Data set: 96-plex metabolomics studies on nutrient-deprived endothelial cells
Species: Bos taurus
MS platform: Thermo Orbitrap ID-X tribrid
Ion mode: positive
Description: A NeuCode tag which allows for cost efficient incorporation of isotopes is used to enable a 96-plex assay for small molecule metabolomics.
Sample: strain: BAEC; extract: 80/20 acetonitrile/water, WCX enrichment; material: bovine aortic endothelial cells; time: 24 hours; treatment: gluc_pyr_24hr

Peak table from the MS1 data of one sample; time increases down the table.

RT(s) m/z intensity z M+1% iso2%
509 216.274 1.0e6 - - -
509 217.291 9.7e5 - - -
509 217.296 2.4e5 - - -
509 211.224 2.3e5 - - -
509 211.248 1.9e5 - - -
509 299.363 2.7e5 - - -
510 216.275 8.1e5 - - -
511 210.225 4.0e5 - - -
512 215.278 7.7e5 - - -
512 301.227 3.5e5 - - -
512 298.271 1.3e5 - - -
513 210.224 4.4e5 - - -
513 293.336 4.7e5 - - -
513 292.232 1.4e5 - - -
513 301.289 1.3e5 - - -
513 294.203 1.2e5 1 20 -
513 292.280 1.2e5 - - -
513 292.294 1.1e5 - - -
513 297.267 1.1e5 - - -
514 302.368 3.9e5 - - -
514 298.357 2.5e5 - - -
514 299.374 1.2e5 - - -
514 296.359 1.1e5 - - -
515 209.224 7.3e5 - - -
515 213.257 5.9e5 - - -
515 217.228 4.0e5 - - -
515 215.218 1.9e5 - - -
515 294.312 2.8e5 - - -
515 300.325 2.5e5 - - -
515 299.346 2.1e5 - - -
515 299.319 1.9e5 - - -
515 302.338 1.5e5 - - -
516 216.223 1.1e6 - - -
516 212.230 5.5e5 - - -
516 208.193 1.4e5 - - -
516 301.352 2.6e5 - - -
516 292.333 2.3e5 - - -
516 302.384 2.0e5 - - -
517 216.266 4.6e5 - - -
517 211.223 3.0e5 - - -
517 208.220 3.0e5 - - -
517 208.208 2.3e5 - - -
517 209.218 1.2e5 - - -
517 212.251 1.1e5 - - -
517 207.204 1.1e5 - - -
517 302.358 7.7e5 - - -
517 296.309 6.4e5 1 28 14
517 292.226 2.6e5 - - -
517 297.269 1.5e5 - - -
517 297.355 1.4e5 - - -
517 298.273 1.1e5 - - -
518 216.141 6.4e5 - - -
518 216.276 5.1e5 - - -
518 211.186 1.5e5 - - -
518 293.336 6.3e5 - - -
518 296.328 5.1e5 - - -
518 298.340 4.5e5 - - -
518 292.294 4.1e5 1 17 103
518 300.325 4.1e5 1 10 -
518 299.363 4.0e5 - - -
518 293.309 2.9e5 - - -
518 294.339 2.5e5 - - -
518 298.371 2.4e5 - - -
518 295.312 1.8e5 - - -
518 297.341 1.3e5 - - -
518 299.328 1.2e5 - - -
518 295.332 1.1e5 - - -
519 214.209 9.7e5 - - -
519 211.119 8.5e5 - - -
519 210.224 4.4e5 - - -
519 212.242 2.4e5 - - -
519 212.218 1.4e5 - - -
519 296.310 7.4e5 1 24 -
519 294.312 5.2e5 - - -
519 299.319 4.4e5 - - -
519 298.337 4.1e5 - - -
519 299.347 3.2e5 - - -
519 296.359 2.6e5 - - -
519 295.349 2.4e5 - - -
519 298.325 1.9e5 - - -
519 297.331 1.8e5 - - -
519 301.261 1.3e5 - - -
519 300.350 1.2e5 - - -
520 217.228 6.6e5 - - -
520 213.206 4.2e5 - - -
520 210.183 3.8e5 - - -
520 213.224 1.2e5 - - -
520 301.375 2.0e5 - - -
520 298.361 1.8e5 - - -
521 210.208 4.5e5 - - -
521 210.224 3.9e5 - - -
521 211.228 3.1e5 - - -
521 213.236 1.8e5 - - -
521 212.244 1.6e5 - - -
521 211.219 1.3e5 - - -
521 211.214 1.2e5 - - -
521 302.385 3.6e5 - - -
521 298.357 3.5e5 - - -
521 299.375 3.0e5 - - -
521 296.347 1.8e5 - - -
